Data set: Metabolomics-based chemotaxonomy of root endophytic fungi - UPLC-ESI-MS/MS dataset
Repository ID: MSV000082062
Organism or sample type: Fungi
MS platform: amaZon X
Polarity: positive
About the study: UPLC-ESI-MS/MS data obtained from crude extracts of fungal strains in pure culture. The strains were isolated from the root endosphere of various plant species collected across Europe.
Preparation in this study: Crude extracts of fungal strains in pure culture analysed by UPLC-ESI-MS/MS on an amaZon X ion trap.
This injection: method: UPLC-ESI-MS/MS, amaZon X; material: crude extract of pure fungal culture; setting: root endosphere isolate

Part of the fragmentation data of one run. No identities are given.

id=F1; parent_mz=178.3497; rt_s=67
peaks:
121.020(3) 158.106(18)
158.905(100) 160.084(5)

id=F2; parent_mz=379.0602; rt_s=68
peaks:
145.026(27) 157.145(80)
159.063(96) 171.029(45)
171.205(37) 183.088(39)
195.102(35) 197.066(76)
252.130(53) 253.087(36)
288.899(28) 295.238(41)
296.078(27) 301.025(42)
309.193(62) 313.012(33)
318.993(31) 332.102(27)
360.069(33) 361.065(100)
362.006(54) 363.219(36)

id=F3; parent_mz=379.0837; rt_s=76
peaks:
159.046(31) 170.022(22)
171.078(52) 195.068(46)
206.959(20) 213.053(20)
251.166(40) 252.084(31)
253.187(44) 254.090(18)
278.874(29) 309.134(39)
312.967(36) 318.122(28)
318.976(39) 319.322(21)
320.147(26) 332.037(21)
337.073(22) 361.074(100)
362.050(49) 377.178(20)

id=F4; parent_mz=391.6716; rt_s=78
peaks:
113.092(7) 121.055(5)
148.982(100) 149.970(12)
167.008(22) 167.984(6)
182.108(5) 199.135(3)
259.826(3) 260.325(7)
267.114(5) 268.134(27)
269.138(5) 278.282(4)
279.030(33) 335.061(7)
335.297(3) 371.991(3)
372.267(4) 373.037(4)
374.254(4) 375.106(5)

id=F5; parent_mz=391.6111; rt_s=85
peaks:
121.023(4) 147.055(2)
148.984(100) 150.006(9)
166.979(26) 167.981(2)
182.123(3) 251.044(3)
260.758(5) 264.062(2)
265.075(2) 267.020(4)
267.232(3) 268.133(24)
269.131(5) 279.004(34)
280.097(4) 335.190(2)
346.115(3) 352.335(2)
372.101(6) 389.263(3)

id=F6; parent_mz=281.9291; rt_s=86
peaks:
109.141(11) 120.050(8)
121.108(9) 123.160(7)
135.161(17) 149.075(16)
153.097(9) 163.106(10)
165.099(7) 167.142(5)
177.147(11) 180.052(100)
181.042(17) 182.021(18)
191.114(6) 198.141(9)
245.158(7) 247.196(77)
248.146(6) 252.147(5)
263.108(25) 265.192(59)

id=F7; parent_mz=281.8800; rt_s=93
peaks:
109.090(10) 113.069(6)
121.092(8) 123.094(9)
135.087(10) 137.013(8)
148.042(9) 149.168(18)
153.090(12) 154.089(7)
163.134(10) 167.151(6)
177.174(10) 180.003(96)
181.142(8) 182.025(14)
191.132(12) 245.170(19)
247.196(100) 263.203(25)
264.071(11) 265.166(76)

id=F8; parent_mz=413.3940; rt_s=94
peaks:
147.016(9) 170.981(10)
176.972(8) 188.943(16)
269.741(7) 270.087(9)
295.023(7) 301.094(100)
302.107(13) 327.867(7)
339.961(11) 347.785(10)
350.933(7) 365.970(11)
367.894(9) 376.981(21)
378.239(13) 380.068(17)
395.021(10) 395.294(8)
395.848(12) 397.235(7)

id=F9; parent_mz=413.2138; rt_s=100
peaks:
163.140(7) 170.970(14)
188.995(9) 189.927(8)
258.866(8) 273.116(11)
288.252(8) 301.081(100)
302.119(31) 326.965(9)
329.275(12) 331.051(8)
336.993(10) 371.022(8)
378.360(8) 380.048(22)
382.075(15) 390.962(11)
393.184(11) 395.212(12)
396.122(19) 397.305(11)

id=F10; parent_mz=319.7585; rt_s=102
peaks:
151.048(18) 161.979(24)
165.004(10) 180.979(15)
190.049(13) 191.037(7)
217.116(7) 231.011(11)
232.897(13) 242.959(8)
250.933(11) 257.041(7)
272.184(12) 280.053(8)
282.871(7) 287.151(17)
290.019(100) 300.091(29)
300.996(48) 301.176(11)
303.052(8) 308.060(10)

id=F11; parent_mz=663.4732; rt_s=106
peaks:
332.272(2) 336.095(2)
420.023(2) 495.252(19)
496.247(21) 549.195(3)
550.305(2) 551.235(77)
552.183(31) 552.349(11)
552.931(2) 567.866(2)
571.241(2) 600.148(3)
607.263(100) 607.498(5)
608.302(29) 609.429(2)
616.522(2) 637.912(2)
643.901(3) 646.128(2)

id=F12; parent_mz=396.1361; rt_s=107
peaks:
199.033(9) 253.077(11)
254.108(10) 262.015(9)
268.157(17) 269.099(31)
271.207(11) 280.025(17)
294.011(28) 310.032(10)
311.142(27) 312.063(100)
313.050(13) 350.029(21)
350.842(9) 362.277(10)
376.265(25) 377.266(32)
378.109(37) 379.084(25)
379.323(12) 393.217(9)

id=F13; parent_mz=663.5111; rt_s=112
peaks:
336.107(6) 413.283(3)
419.116(3) 472.892(4)
479.926(3) 495.131(21)
495.286(5) 496.193(19)
510.959(3) 528.962(3)
550.842(4) 551.237(100)
552.264(42) 552.957(5)
573.908(3) 607.273(89)
607.570(4) 608.303(35)
609.226(4) 616.624(6)
625.725(3) 647.089(3)

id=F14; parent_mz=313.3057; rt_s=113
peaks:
101.091(35) 109.109(27)
121.021(23) 133.130(27)
135.022(31) 187.134(32)
197.068(25) 198.957(27)
199.953(30) 212.066(36)
215.147(27) 216.147(26)
232.803(30) 250.053(22)
255.954(84) 276.849(28)
282.143(36) 284.104(38)
286.085(27) 293.106(29)
296.092(100) 297.029(61)

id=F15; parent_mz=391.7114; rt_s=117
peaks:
112.874(3) 113.137(5)
121.013(7) 148.991(100)
149.982(9) 166.963(25)
182.057(5) 211.201(3)
251.083(3) 253.124(4)
259.166(4) 267.134(6)
268.125(19) 269.121(5)
279.069(47) 280.009(6)
293.126(3) 335.158(6)
356.993(3) 361.965(3)
374.140(5) 375.142(5)

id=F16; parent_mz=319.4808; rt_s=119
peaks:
161.996(7) 181.025(11)
190.015(8) 191.953(6)
211.055(54) 229.840(7)
232.084(8) 247.038(18)
265.100(33) 266.152(6)
272.000(9) 275.209(5)
282.053(5) 283.002(13)
284.062(10) 290.098(60)
298.906(7) 299.963(11)
301.068(100) 302.094(14)
303.209(12) 312.807(6)

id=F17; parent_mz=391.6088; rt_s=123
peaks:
113.052(7) 121.108(4)
148.990(100) 149.969(6)
167.019(24) 167.952(3)
182.109(4) 199.039(4)
260.239(3) 260.791(3)
261.059(5) 265.247(3)
268.106(29) 278.109(3)
279.058(34) 280.182(6)
283.241(3) 291.102(3)
309.284(3) 371.995(3)
372.977(3) 375.143(3)

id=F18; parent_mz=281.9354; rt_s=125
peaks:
107.066(7) 121.078(7)
123.121(8) 125.077(6)
128.063(11) 135.044(12)
137.115(6) 142.075(7)
149.078(16) 152.988(8)
167.120(7) 177.136(12)
180.024(100) 181.107(10)
182.004(14) 191.124(13)
234.058(7) 247.175(87)
262.297(8) 263.153(22)
264.172(7) 265.243(62)

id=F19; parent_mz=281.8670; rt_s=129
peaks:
121.052(11) 123.116(11)
135.153(10) 137.167(10)
149.088(18) 151.112(6)
153.084(13) 154.006(5)
156.155(5) 163.136(9)
165.082(6) 177.093(5)
180.014(89) 181.027(6)
182.024(7) 191.169(12)
236.985(6) 245.025(6)
247.184(100) 248.086(8)
263.143(17) 265.235(54)

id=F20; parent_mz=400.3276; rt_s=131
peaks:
145.050(9) 147.078(100)
148.038(28) 163.976(16)
180.022(7) 246.038(10)
300.128(42) 351.035(9)
353.960(18) 356.844(7)
368.094(11) 372.241(10)
375.678(10) 376.862(9)
380.392(8) 381.130(8)
382.033(18) 382.249(7)
383.188(16) 389.031(8)
389.991(13) 398.085(10)

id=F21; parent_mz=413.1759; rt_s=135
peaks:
136.944(16) 147.029(16)
189.009(12) 221.147(12)
287.119(13) 300.294(10)
301.039(100) 312.116(11)
323.834(9) 327.163(10)
353.116(12) 368.097(22)
378.248(11) 379.974(11)
381.074(12) 383.116(11)
392.678(13) 393.289(27)
393.834(11) 394.232(15)
395.072(16) 397.276(24)

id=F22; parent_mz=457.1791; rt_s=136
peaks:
147.123(8) 159.124(3)
232.991(3) 281.155(5)
312.050(5) 327.988(4)
328.178(5) 329.059(3)
338.174(4) 341.053(3)
396.209(4) 407.108(4)
410.081(19) 411.130(14)
411.805(5) 425.121(100)
426.187(20) 427.102(7)
439.080(11) 440.203(7)
441.038(6) 453.866(3)

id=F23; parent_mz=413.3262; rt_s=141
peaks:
121.069(9) 139.021(8)
146.977(7) 170.925(25)
188.956(14) 231.096(7)
283.087(9) 301.102(100)
302.068(12) 304.930(11)
313.085(9) 341.204(8)
353.330(14) 357.978(11)
379.334(7) 393.188(12)
393.917(7) 395.072(17)
397.027(7) 397.187(10)
398.243(10) 411.178(11)

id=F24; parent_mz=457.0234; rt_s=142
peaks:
147.033(5) 239.178(5)
281.035(8) 301.838(4)
328.089(4) 337.951(9)
338.990(4) 356.402(4)
397.889(4) 403.835(6)
408.881(6) 410.073(53)
411.112(15) 425.135(100)
426.140(26) 427.110(5)
437.409(6) 439.095(15)
439.772(5) 441.146(11)
441.897(5) 445.272(5)

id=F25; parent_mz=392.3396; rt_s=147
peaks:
113.143(9) 121.033(3)
148.992(100) 149.955(7)
151.082(3) 167.004(21)
167.984(4) 182.060(4)
211.095(4) 260.038(9)
260.840(7) 261.084(3)
267.078(5) 268.138(19)
269.035(6) 278.699(9)
279.023(41) 335.207(7)
347.188(5) 347.997(3)
374.316(3) 375.247(4)

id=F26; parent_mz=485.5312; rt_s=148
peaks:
156.053(20) 202.803(18)
277.084(16) 302.061(100)
302.211(25) 303.106(22)
353.178(31) 383.084(22)
391.866(18) 425.300(28)
437.766(20) 442.806(49)
447.953(29) 449.930(27)
454.053(50) 455.029(20)
461.399(20) 463.432(22)
466.145(42) 466.564(31)
468.031(27) 469.098(46)

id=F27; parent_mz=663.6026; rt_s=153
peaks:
335.178(3) 364.991(3)
466.897(4) 495.216(33)
496.180(20) 497.191(10)
551.267(92) 552.265(31)
552.890(3) 553.227(8)
563.554(3) 607.272(100)
607.566(6) 608.231(31)
617.686(3) 626.990(3)
632.623(3) 638.929(3)
640.069(3) 643.867(3)
644.593(2) 645.215(5)

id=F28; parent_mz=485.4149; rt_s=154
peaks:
246.147(22) 247.897(22)
282.936(71) 301.983(28)
303.012(34) 343.990(23)
358.678(30) 359.118(20)
360.928(30) 377.996(29)
410.960(23) 424.285(27)
425.981(30) 429.113(35)
441.154(24) 448.077(31)
455.270(22) 456.304(33)
462.054(51) 465.994(90)
466.241(29) 467.988(100)

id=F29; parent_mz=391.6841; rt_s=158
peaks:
121.069(3) 148.976(100)
149.961(11) 166.966(27)
167.984(2) 168.875(3)
169.993(2) 199.055(3)
226.084(4) 249.143(3)
253.198(3) 260.029(4)
260.784(5) 261.072(3)
267.062(4) 268.105(14)
278.085(4) 279.034(34)
280.043(4) 334.989(3)
335.218(3) 374.096(5)

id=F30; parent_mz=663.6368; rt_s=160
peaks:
363.070(5) 364.083(4)
495.195(39) 496.162(22)
545.337(4) 550.839(4)
551.193(85) 551.484(4)
551.724(4) 552.296(37)
553.109(7) 553.304(4)
567.959(4) 585.039(6)
599.103(8) 601.009(4)
607.287(100) 608.315(26)
628.081(5) 631.631(6)
645.945(4) 653.849(4)

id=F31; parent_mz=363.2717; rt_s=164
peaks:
121.098(40) 157.113(47)
182.056(43) 201.098(40)
233.959(24) 240.897(30)
259.141(55) 263.069(59)
285.002(100) 289.022(26)
293.115(30) 297.079(30)
302.925(64) 304.037(38)
315.057(58) 326.114(78)
334.081(33) 343.211(45)
344.100(81) 345.040(92)
345.218(30) 347.961(37)

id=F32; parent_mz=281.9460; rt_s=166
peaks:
109.089(13) 121.095(10)
123.059(9) 135.132(12)
137.116(12) 142.124(7)
149.102(18) 153.047(7)
163.150(13) 165.101(10)
177.143(7) 180.061(100)
191.138(9) 193.017(7)
209.160(7) 231.067(7)
247.219(92) 247.930(7)
252.231(7) 263.180(21)
264.103(8) 265.228(69)

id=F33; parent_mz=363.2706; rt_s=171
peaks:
121.067(22) 135.991(14)
164.909(22) 177.149(14)
182.045(21) 283.179(26)
284.147(16) 285.009(26)
297.824(32) 302.741(18)
303.119(53) 308.897(17)
319.021(27) 329.928(18)
335.398(14) 343.120(32)
343.731(18) 344.079(22)
345.050(100) 345.945(46)
346.290(56) 347.102(27)

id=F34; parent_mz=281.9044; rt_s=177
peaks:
109.144(7) 121.071(11)
123.147(9) 125.087(11)
135.099(14) 137.143(7)
148.053(7) 149.142(16)
153.011(18) 163.079(13)
177.187(13) 180.022(100)
181.886(8) 184.181(8)
191.062(11) 221.085(6)
245.174(11) 247.214(75)
262.002(9) 263.285(12)
264.198(11) 265.182(41)

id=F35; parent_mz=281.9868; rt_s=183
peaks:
109.095(14) 111.105(8)
121.107(13) 135.061(7)
149.124(20) 151.039(9)
152.997(8) 153.979(7)
163.116(14) 165.192(9)
177.118(9) 180.018(100)
181.066(7) 182.096(15)
183.073(10) 209.169(6)
245.098(12) 247.204(79)
252.153(11) 262.141(13)
263.082(15) 265.193(88)

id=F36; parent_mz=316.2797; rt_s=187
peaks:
114.998(29) 123.090(100)
124.016(17) 145.897(19)
184.080(53) 185.128(19)
194.991(13) 214.115(14)
216.044(23) 237.803(17)
254.960(15) 257.035(15)
280.084(19) 288.961(17)
296.027(14) 296.229(17)
296.719(21) 297.077(30)
297.315(13) 298.016(34)
299.049(27) 314.080(38)

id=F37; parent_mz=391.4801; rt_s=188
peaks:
113.086(5) 121.044(6)
148.980(100) 149.999(7)
166.994(25) 199.142(3)
260.768(9) 261.054(3)
267.093(3) 268.136(21)
269.173(6) 278.815(12)
279.083(18) 280.079(5)
321.141(3) 326.272(3)
335.033(4) 370.102(4)
372.197(4) 374.106(7)
375.120(4) 387.460(3)

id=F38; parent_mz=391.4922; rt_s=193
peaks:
113.051(8) 121.069(4)
148.999(100) 150.003(8)
166.987(32) 181.022(3)
182.084(8) 201.178(3)
211.068(3) 227.116(3)
260.253(4) 266.051(3)
268.138(17) 279.018(36)
301.991(3) 342.980(3)
372.061(3) 374.074(5)
374.268(3) 375.287(3)
388.392(3) 389.786(4)

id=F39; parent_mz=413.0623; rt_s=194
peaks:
135.107(9) 188.881(11)
203.165(9) 228.974(9)
231.064(11) 273.192(8)
301.075(100) 302.051(9)
323.035(13) 366.105(9)
368.144(8) 370.093(8)
375.922(9) 380.056(9)
389.950(7) 390.467(8)
393.247(23) 393.825(8)
394.202(41) 394.910(8)
395.269(16) 396.107(10)

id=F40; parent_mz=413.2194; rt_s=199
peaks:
147.017(17) 189.882(22)
203.053(11) 228.991(16)
231.134(13) 233.084(13)
285.167(14) 301.154(100)
302.077(20) 313.022(11)
325.897(14) 340.084(13)
360.126(12) 368.031(10)
383.200(16) 394.006(22)
394.245(15) 395.209(52)
396.141(17) 396.832(16)
397.147(21) 406.930(12)

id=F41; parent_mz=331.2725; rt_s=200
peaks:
169.053(10) 170.001(2)
201.022(2) 203.158(2)
230.084(2) 286.106(4)
311.128(7) 312.144(5)
313.060(100) 313.262(31)
314.034(24) 315.859(3)
321.117(6)

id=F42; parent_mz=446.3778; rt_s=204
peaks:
148.898(17) 166.970(10)
182.144(14) 235.031(11)
261.026(14) 279.003(10)
308.996(9) 334.931(10)
360.996(11) 387.929(8)
391.263(9) 400.199(8)
400.975(12) 410.170(9)
412.216(8) 417.072(9)
427.161(100) 427.804(10)
428.181(76) 428.287(13)
429.258(24) 430.082(10)

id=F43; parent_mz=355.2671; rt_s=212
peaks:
137.089(8) 175.048(14)
189.088(11) 191.042(8)
201.025(26) 205.089(25)
213.032(13) 217.046(23)
219.086(13) 229.040(51)
231.001(20) 247.072(51)
248.077(8) 259.064(47)
277.029(52) 278.053(8)
289.025(8) 295.008(23)
307.049(9) 319.079(9)
337.028(100) 338.044(16)

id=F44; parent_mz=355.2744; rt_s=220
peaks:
179.033(10) 189.039(16)
191.159(16) 200.961(17)
213.008(10) 214.962(10)
217.042(15) 219.060(20)
229.023(22) 230.964(11)
247.003(38) 247.208(19)
258.983(48) 266.077(12)
277.052(52) 288.957(14)
295.011(25) 320.090(10)
325.036(12) 336.153(45)
337.017(100) 337.998(20)

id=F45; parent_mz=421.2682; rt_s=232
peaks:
211.099(2) 257.099(3)
301.054(10) 312.934(2)
331.054(10) 332.031(3)
343.000(6) 361.045(100)
362.044(22) 362.904(2)
403.069(11) 403.971(3)
413.835(4)

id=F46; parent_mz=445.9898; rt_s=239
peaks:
133.142(6) 178.180(5)
234.058(6) 235.072(5)
335.032(5) 350.991(5)
358.301(5) 360.084(6)
373.199(12) 374.270(7)
400.302(5) 402.226(6)
409.081(7) 410.212(8)
411.093(5) 412.178(5)
426.224(68) 427.111(42)
428.236(70) 429.295(30)
430.181(7) 444.222(100)

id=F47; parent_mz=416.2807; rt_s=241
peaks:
121.065(25) 213.096(12)
217.021(16) 231.053(17)
253.051(11) 261.073(28)
321.049(76) 326.078(16)
329.048(11) 331.148(21)
339.000(21) 373.129(15)
379.117(18) 380.016(20)
380.312(28) 381.059(100)
382.088(11) 397.042(30)
398.004(25) 398.174(13)
398.853(18) 399.111(28)

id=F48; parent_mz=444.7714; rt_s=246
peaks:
169.049(4) 179.038(6)
235.082(5) 266.103(6)
267.166(10) 378.177(7)
380.330(5) 396.194(6)
400.306(6) 408.233(29)
409.104(5) 409.344(5)
410.137(5) 411.195(8)
416.268(6) 425.208(7)
426.233(100) 427.224(18)
428.234(30) 429.239(40)
430.201(14) 442.241(7)

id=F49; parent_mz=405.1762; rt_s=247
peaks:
157.991(17) 286.052(18)
306.073(19) 321.066(29)
341.206(17) 342.988(29)
345.080(100) 346.164(16)
357.053(18) 362.991(16)
368.198(17) 369.088(20)
369.318(22) 371.089(49)
372.678(21) 373.014(17)
385.162(27) 386.020(29)
386.180(17) 387.002(43)
387.240(24) 401.022(18)

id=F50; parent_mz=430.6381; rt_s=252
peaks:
159.061(10) 195.991(11)
218.179(14) 269.049(15)
352.241(11) 356.111(12)
358.232(17) 384.047(14)
386.233(100) 387.260(32)
394.237(14) 398.205(85)
399.244(39) 406.323(11)
407.357(12) 411.127(23)
412.225(85) 413.196(21)
413.399(11) 413.942(14)
414.161(14) 415.115(24)

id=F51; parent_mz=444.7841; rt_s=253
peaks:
150.100(16) 276.176(6)
330.249(6) 331.293(27)
344.240(13) 356.287(8)
358.261(13) 359.220(9)
373.273(13) 384.262(6)
386.255(13) 400.228(8)
401.270(26) 410.246(11)
412.271(9) 414.240(13)
416.283(7) 425.104(8)
426.311(27) 427.250(13)
428.259(92) 429.258(100)

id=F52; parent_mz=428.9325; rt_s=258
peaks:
155.000(14) 165.167(9)
169.112(14) 178.077(13)
205.114(9) 207.211(12)
210.053(9) 213.053(8)
225.118(10) 234.147(9)
267.152(10) 341.241(10)
343.305(15) 356.272(10)
398.211(48) 400.305(13)
409.399(12) 410.226(85)
411.193(14) 412.216(53)
413.207(100) 414.229(56)

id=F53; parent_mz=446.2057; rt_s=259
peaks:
150.055(8) 276.179(11)
277.211(7) 331.318(5)
356.308(5) 373.235(4)
384.265(7) 386.243(8)
398.257(5) 400.176(10)
401.288(21) 410.293(10)
411.234(9) 414.258(45)
415.296(10) 416.262(6)
426.247(9) 427.299(6)
428.279(100) 429.292(61)
430.294(15) 444.244(15)

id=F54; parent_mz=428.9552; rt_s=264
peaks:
124.107(5) 142.147(5)
154.999(5) 162.159(5)
181.032(9) 185.135(5)
194.993(5) 202.042(5)
223.100(5) 249.087(7)
279.237(7) 339.022(6)
342.053(5) 394.273(18)
396.229(34) 398.263(28)
399.109(5) 410.252(21)
412.255(100) 413.276(13)
414.331(5) 427.391(6)

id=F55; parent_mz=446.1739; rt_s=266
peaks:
149.003(4) 279.033(4)
301.100(3) 344.129(4)
380.207(3) 382.321(3)
398.242(9) 400.300(3)
401.185(4) 408.272(5)
410.082(5) 410.270(3)
413.142(3) 414.271(5)
415.290(4) 416.292(7)
426.244(100) 427.266(46)
428.267(95) 429.253(36)
430.262(9) 444.197(15)

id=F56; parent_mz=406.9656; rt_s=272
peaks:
199.093(4) 263.104(5)
285.079(43) 286.092(8)
288.052(8) 296.209(6)
308.991(5) 315.026(8)
317.147(8) 342.134(5)
342.835(6) 345.060(100)
346.030(17) 347.050(26)
357.084(5) 369.965(6)
370.183(6) 371.068(4)
387.129(26) 388.184(18)
389.022(7) 402.052(5)

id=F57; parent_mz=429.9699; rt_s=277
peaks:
152.142(2) 173.065(2)
263.084(2) 267.113(2)
267.279(3) 273.215(2)
285.116(4) 357.201(4)
369.148(2) 392.216(5)
394.394(3) 409.366(2)
410.270(17) 411.260(8)
412.230(21) 413.257(15)
414.353(3) 428.296(100)

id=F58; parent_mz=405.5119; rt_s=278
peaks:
164.959(23) 194.053(29)
205.022(26) 233.960(27)
237.875(51) 256.209(19)
258.054(39) 284.982(42)
285.132(29) 286.084(26)
294.928(21) 306.865(22)
315.955(24) 340.116(26)
341.020(20) 342.367(29)
345.090(100) 346.076(50)
368.866(29) 370.061(33)
387.053(24) 388.250(34)

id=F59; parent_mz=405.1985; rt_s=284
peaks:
165.928(19) 183.147(18)
204.897(11) 246.178(31)
273.960(11) 285.093(24)
287.084(22) 333.991(26)
334.223(10) 341.116(19)
345.052(100) 346.062(20)
346.201(12) 346.976(16)
347.249(11) 359.991(11)
381.398(24) 383.709(14)
386.283(22) 387.251(19)
389.089(42) 397.252(12)

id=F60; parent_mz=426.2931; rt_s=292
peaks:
147.092(21) 166.069(30)
171.069(15) 173.115(41)
199.158(15) 225.053(17)
267.123(48) 362.245(15)
373.206(23) 392.185(16)
395.205(32) 396.273(18)
398.236(65) 400.298(20)
406.169(43) 407.166(68)
408.241(56) 409.228(37)
410.269(100) 411.175(27)
412.204(72) 413.265(72)

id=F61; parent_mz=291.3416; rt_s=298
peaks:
123.030(12) 148.897(17)
151.099(13) 165.046(12)
167.081(12) 178.177(13)
190.998(26) 193.060(32)
194.940(11) 202.951(8)
205.049(19) 214.963(10)
217.272(10) 230.039(11)
232.126(13) 233.100(8)
248.085(14) 253.052(10)
255.058(39) 271.052(10)
272.110(19) 273.063(100)

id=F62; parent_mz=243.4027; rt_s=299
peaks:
123.053(3) 145.174(3)
167.903(3) 172.059(100)
173.071(5) 174.038(25)
177.209(2) 185.101(4)
186.138(8) 187.053(2)
195.030(4) 196.979(5)
199.016(5) 200.079(36)
215.022(2) 216.008(99)
216.975(6) 217.934(4)
218.128(5) 223.004(6)
224.980(6) 240.947(3)

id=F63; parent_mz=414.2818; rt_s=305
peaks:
126.120(22) 155.043(25)
157.082(14) 175.084(14)
180.980(14) 195.028(20)
251.168(12) 253.131(11)
301.018(11) 337.050(32)
343.168(17) 365.091(13)
368.178(11) 378.122(15)
379.056(33) 382.358(14)
384.260(19) 395.143(13)
396.280(100) 397.199(62)
398.109(22) 412.268(96)
